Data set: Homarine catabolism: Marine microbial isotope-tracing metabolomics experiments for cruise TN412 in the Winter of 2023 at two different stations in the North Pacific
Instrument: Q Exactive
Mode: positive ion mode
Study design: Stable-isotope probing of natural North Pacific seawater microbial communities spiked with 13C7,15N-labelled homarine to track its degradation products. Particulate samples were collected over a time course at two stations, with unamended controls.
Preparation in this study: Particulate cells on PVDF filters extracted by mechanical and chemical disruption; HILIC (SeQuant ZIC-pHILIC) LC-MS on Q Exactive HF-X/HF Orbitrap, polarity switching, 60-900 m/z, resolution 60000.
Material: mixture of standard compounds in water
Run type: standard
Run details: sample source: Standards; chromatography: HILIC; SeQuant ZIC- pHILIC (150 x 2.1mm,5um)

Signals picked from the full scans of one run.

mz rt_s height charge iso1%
137.059 422 2.3e4 - -
243.207 422 2.3e4 - -
100.025 423 5.9e4 - -
257.267 423 3.4e4 - -
288.944 423 3.1e4 - -
151.097 423 2.5e4 - -
399.109 424 5.7e4 - -
317.060 424 3.8e4 - -
148.039 425 2.2e4 - -
117.103 426 3.1e4 - -
355.368 426 2.7e4 - -
170.129 426 2.7e4 - -
109.076 426 2.6e4 - -
227.201 426 2.3e4 - -
285.200 427 3.3e4 - -
112.175 427 3.2e4 - -
225.124 427 2.4e4 - -
112.051 427 2.4e4 - -
111.117 427 2.2e4 - -
234.097 429 5.3e4 - -
173.081 429 2.9e4 - -
335.978 429 2.6e4 - -
266.124 430 1.3e5 - -
139.018 430 6.2e4 - -
245.096 430 2.7e4 - -
108.081 431 2.3e4 - -
289.015 432 5.3e4 - -
160.097 432 2.8e4 - -
423.183 432 2.8e4 - -
366.373 432 2.4e4 - -
159.031 434 3.4e4 - -
83.015 434 2.5e4 - -
137.046 434 2.4e4 - -
90.092 435 1.2e5 - -
97.040 435 2.9e4 - -
282.031 435 2.2e4 - -
235.100 436 4.6e4 - -
139.050 436 3.6e4 - -
115.095 436 3.3e4 - -
169.122 436 2.8e4 - -
252.049 436 2.6e4 - -
171.138 436 2.3e4 - -
400.047 436 2.2e4 - -
97.065 436 2.2e4 - -
206.028 437 7.7e4 - -
111.056 437 5.8e4 - -
184.108 437 3.1e4 - -
125.091 437 2.8e4 - -
304.248 438 2.9e4 - -
158.154 439 3.6e4 - -
291.050 439 3.3e4 - -
97.077 439 2.5e4 - -
178.123 440 6.5e4 - -
226.054 440 3.1e4 - -
120.066 441 3.7e4 - -
405.200 441 2.5e4 - -
111.067 442 4.8e4 - -
394.171 442 3.9e4 - -
64.017 442 2.9e4 - -
80.050 443 1.2e5 - -
91.030 443 8.5e4 - -
112.062 443 5.6e4 - -
198.185 443 4.8e4 - -
73.077 443 4.0e4 - -
112.051 443 3.1e4 - -
130.159 444 1.1e5 - -
325.114 444 8.6e4 - -
235.081 444 7.7e4 - -
279.159 444 5.2e4 - -
60.045 444 5.0e4 - -
354.099 444 4.1e4 - -
84.081 444 3.8e4 - -
147.003 445 8.8e4 - -
352.036 445 6.6e4 - -
373.036 445 4.2e4 - -
91.042 445 4.1e4 - -
194.118 446 1.3e5 - -
268.067 447 4.4e4 - -
101.060 448 4.8e4 - -
89.072 448 4.6e4 - -
87.092 448 5.8e4 - -
112.076 448 5.3e4 - -
365.205 449 1.5e5 - -
127.445 449 1.0e5 - -
126.702 449 9.9e4 - -
126.967 449 6.7e4 - -
127.179 449 5.8e4 - -
168.033 449 5.7e4 - -
123.954 449 4.6e4 - -
126.998 449 4.2e4 - -
158.081 450 7.2e4 - -
168.099 451 7.6e4 - -
68.025 451 6.6e4 - -
300.592 451 6.1e4 - -
315.195 452 9.7e4 - -
390.105 452 8.5e4 - -
224.018 452 6.9e4 - -
110.047 452 4.9e4 - -
407.073 452 4.8e4 - -
249.022 453 8.9e4 - -
201.090 453 8.9e4 - -
149.117 453 7.1e4 - -
248.088 453 7.1e4 - -
354.169 453 6.0e4 - -
114.055 454 8.0e4 - -
417.134 455 1.4e5 - -
208.063 455 8.3e4 - -
146.081 455 6.9e4 - -
152.047 455 6.2e4 - -
195.088 455 5.5e4 - -
186.076 456 1.1e5 - -
213.094 456 6.8e4 - -
165.114 456 4.7e4 - -
216.096 456 4.5e4 - -
139.123 456 4.5e4 - -
265.070 457 5.6e4 - -
349.092 458 8.4e4 - -
392.288 459 4.4e4 - -
130.086 460 1.2e5 - -
125.108 460 7.6e4 - -
241.004 460 4.5e4 - -
206.078 460 4.5e4 - -
290.269 460 3.9e4 - -
132.066 460 3.2e4 - -
388.208 460 1.5e5 - -
173.011 460 1.1e5 - -
209.059 460 9.6e4 - -
84.064 460 6.2e4 - -
256.166 460 5.2e4 - -
213.087 461 7.3e4 - -
126.092 461 5.3e4 - -
177.055 461 4.1e4 - -
355.934 461 4.1e4 - -
291.051 461 3.2e4 - -
157.097 462 5.2e4 - -
110.072 462 2.9e4 - -
261.121 463 5.1e4 - -
120.066 463 4.1e4 - -
83.015 463 2.8e4 - -
147.003 464 6.4e4 - -
213.094 464 6.2e4 - -
225.072 465 7.8e4 - -
217.107 465 4.9e4 - -
233.112 465 4.7e4 - -
247.042 465 4.2e4 - -
106.050 465 3.1e4 - -
195.122 465 2.9e4 - -
139.988 465 2.6e4 - -
80.050 466 1.2e5 - -
87.092 466 5.6e4 - -
140.082 466 5.5e4 - -
166.123 466 5.2e4 - -
172.097 466 4.6e4 - -
109.102 466 3.8e4 - -
159.031 466 3.5e4 - -
141.114 466 3.1e4 - -
191.111 467 6.3e4 - -
165.051 467 5.6e4 - -
267.033 467 5.4e4 - -
383.218 467 5.0e4 - -
289.015 467 4.5e4 - -
259.148 467 4.4e4 - -
166.098 467 4.1e4 - -
343.295 467 3.4e4 - -
101.108 467 2.9e4 - -
110.097 468 5.3e4 - -
135.102 468 3.1e4 - -
308.047 469 4.2e4 - -
268.067 469 4.2e4 - -
90.092 470 1.3e5 - -
336.096 470 1.1e5 - -
399.109 470 4.1e4 - -
167.038 471 1.0e5 - -
129.066 471 9.3e4 - -
329.280 471 4.6e4 - -
142.052 471 3.7e4 - -
182.013 472 6.3e4 - -
115.948 472 1.0e5 - -
114.128 472 4.0e4 - -
90.917 473 1.1e5 - -
178.385 473 1.1e5 - -
206.028 474 1.0e5 - -
259.147 474 7.3e4 - -
216.095 474 6.4e4 - -
234.186 474 5.4e4 - -
318.155 474 5.3e4 - -
60.082 474 4.7e4 - -
100.025 475 1.2e5 - -
358.078 475 8.4e4 - -
148.958 475 8.4e4 - -
139.050 475 5.4e4 - -
223.097 475 4.8e4 - -
237.058 476 1.2e5 - -
179.628 476 1.1e5 - -
357.002 476 1.1e5 - -
329.121 476 1.1e5 - -
136.994 476 9.7e4 - -
101.060 476 8.8e4 - -
160.994 476 7.1e4 - -
324.077 476 6.4e4 - -
106.948 476 5.9e4 - -
134.007 476 5.9e4 - -
123.958 476 5.8e4 - -
256.166 476 3.9e4 - -
251.985 477 9.3e4 - -
203.091 477 5.7e4 - -
366.176 478 1.0e5 - -
235.081 478 8.8e4 - -
103.087 478 5.9e4 - -
88.051 478 5.2e4 - -
117.055 479 1.2e5 - -
60.065 479 9.5e4 - -
94.547 479 8.4e4 - -
104.969 479 7.7e4 - -
236.073 479 6.9e4 - -
83.015 480 7.6e4 - -
321.118 480 6.2e4 - -
87.092 481 6.3e4 - -
279.159 481 5.6e4 - -
100.040 481 4.2e4 - -
324.077 482 9.2e4 - -
97.089 482 5.2e4 - -
244.105 482 1.2e5 - -
213.094 482 7.9e4 - -
157.097 482 4.4e4 - -
204.882 483 7.5e4 - -
256.103 483 5.3e4 - -
145.050 484 1.4e5 - -
95.050 484 7.8e4 - -
355.935 484 4.6e4 - -
377.053 484 3.5e4 - -
294.952 485 5.5e4 - -
145.105 485 5.0e4 - -
261.121 485 3.6e4 - -
114.128 485 3.3e4 - -
297.130 486 8.7e4 - -
203.368 486 8.2e4 - -
195.088 486 6.8e4 - -
277.151 486 6.0e4 - -
82.066 486 4.4e4 - -
315.159 487 1.0e5 - -
365.159 487 6.7e4 - -
235.091 487 5.0e4 - -
229.122 487 4.8e4 - -
336.326 487 4.8e4 - -
203.091 487 3.7e4 - -
136.022 488 8.4e4 - -
115.123 488 7.3e4 - -
139.123 488 5.9e4 - -
165.114 488 4.8e4 - -
279.159 488 4.0e4 - -
230.248 488 3.9e4 - -
64.017 488 3.9e4 - -
69.071 489 8.2e4 - -
193.095 489 5.4e4 - -
427.140 490 5.9e4 - -
183.029 490 3.4e4 - -
115.076 490 3.3e4 - -
173.129 491 4.3e4 - -
357.098 491 3.8e4 - -
80.050 492 1.4e5 - -
445.165 492 9.0e4 - -
110.097 492 5.2e4 - -
153.139 492 3.4e4 - -
84.081 492 3.0e4 - -
97.040 492 5.2e4 - -
96.056 492 4.1e4 - -
113.046 492 3.9e4 - -
261.121 492 3.5e4 - -
116.017 492 2.6e4 - -
70.066 493 1.4e5 - -
152.047 493 5.9e4 - -
84.064 493 5.7e4 - -
85.052 493 4.1e4 - -
226.053 493 3.7e4 - -
88.051 493 2.7e4 - -
66.035 493 2.6e4 - -
111.056 494 7.0e4 - -
142.086 494 6.3e4 - -
274.058 494 5.6e4 - -
318.112 494 4.6e4 - -
142.123 494 4.1e4 - -
99.056 495 1.1e5 - -
220.133 495 7.4e4 - -
165.071 495 7.2e4 - -
191.111 495 6.3e4 - -
195.123 495 4.9e4 - -
67.042 495 3.3e4 - -
123.056 495 2.8e4 - -
251.223 495 2.4e4 - -
275.113 496 3.7e4 - -
198.124 496 3.7e4 - -
61.011 497 9.3e4 - -
194.022 497 5.3e4 - -
254.081 497 5.1e4 - -
256.166 497 5.0e4 - -
245.096 497 4.7e4 - -
212.020 497 3.9e4 - -
575.125 498 5.9e4 - -
217.107 498 5.7e4 - -
252.049 498 3.3e4 - -
105.001 498 2.8e4 - -
266.124 499 1.2e5 - -
228.196 499 1.2e5 - -
332.097 499 1.1e5 - -
297.049 499 8.7e4 - -
241.004 499 5.1e4 - -
198.185 499 4.5e4 - -
112.051 499 3.8e4 - -
219.047 499 3.5e4 - -
257.267 499 3.4e4 - -
244.118 499 3.3e4 - -
154.087 499 2.9e4 - -
502.158 500 1.2e5 - -
213.054 500 1.1e5 - -
445.097 500 6.8e4 - -
210.058 500 6.7e4 - -
223.097 500 5.5e4 - -
383.116 500 4.7e4 - -
228.232 500 4.5e4 - -
112.421 500 3.7e4 - -
159.029 500 3.3e4 - -
89.060 500 3.2e4 - -
60.058 500 2.5e4 - -
257.153 501 1.3e5 - -
87.027 501 1.2e5 - -
259.148 501 7.3e4 - -
217.089 501 6.0e4 - -
117.066 501 5.9e4 - -
329.280 501 4.4e4 - -
140.082 501 4.3e4 - -
196.081 501 3.6e4 - -
172.097 501 3.5e4 - -
117.103 501 3.3e4 - -
109.102 501 3.3e4 - -
278.045 502 1.0e5 - -
151.058 502 7.8e4 - -
217.986 502 6.8e4 - -
315.149 502 6.2e4 - -
373.111 502 4.9e4 - -
355.368 502 3.5e4 - -
152.062 502 3.5e4 - -
101.060 502 3.3e4 - -
170.129 502 2.4e4 - -
537.169 503 1.3e5 - -
418.139 503 1.2e5 - -
80.050 503 8.6e4 - -
95.050 503 8.0e4 - -
319.071 503 7.9e4 - -
216.095 503 5.6e4 - -
181.053 503 5.5e4 - -
357.188 503 4.0e4 - -
171.077 503 3.7e4 - -
226.108 503 3.3e4 - -
110.035 504 1.2e5 - -
119.036 504 9.9e4 - -
177.055 504 6.8e4 - -
341.065 504 4.2e4 - -
105.045 504 4.0e4 - -
342.177 504 3.8e4 - -
150.027 504 3.6e4 - -
110.072 504 3.5e4 - -
327.141 505 1.1e5 - -
169.051 505 5.5e4 - -
270.085 505 5.2e4 - -
168.069 505 4.5e4 - -
352.160 505 4.1e4 - -
163.076 505 3.7e4 - -
164.136 505 3.1e4 - -
330.141 506 9.7e4 - -
73.066 506 7.6e4 - -
270.148 506 6.3e4 - -
131.054 506 5.7e4 - -
94.041 506 4.2e4 - -
380.192 506 4.2e4 - -
98.985 506 2.7e4 - -
373.155 507 5.9e4 - -
226.180 507 4.6e4 - -
279.159 507 4.1e4 - -
160.023 507 2.3e4 - -
95.061 508 1.3e5 - -
271.093 508 7.9e4 - -
211.075 508 6.4e4 - -
354.099 508 5.3e4 - -
170.048 508 5.2e4 - -
290.269 508 5.1e4 - -
234.185 508 4.5e4 - -
101.108 508 4.0e4 - -
120.066 508 4.0e4 - -
272.098 508 3.9e4 - -
143.082 508 2.3e4 - -
99.056 509 1.1e5 - -
213.094 509 8.3e4 - -
231.072 509 7.0e4 - -
166.050 509 4.8e4 - -
186.061 510 9.3e4 - -
249.057 510 4.0e4 - -
199.181 510 3.9e4 - -
171.138 510 3.2e4 - -
213.061 510 2.8e4 - -
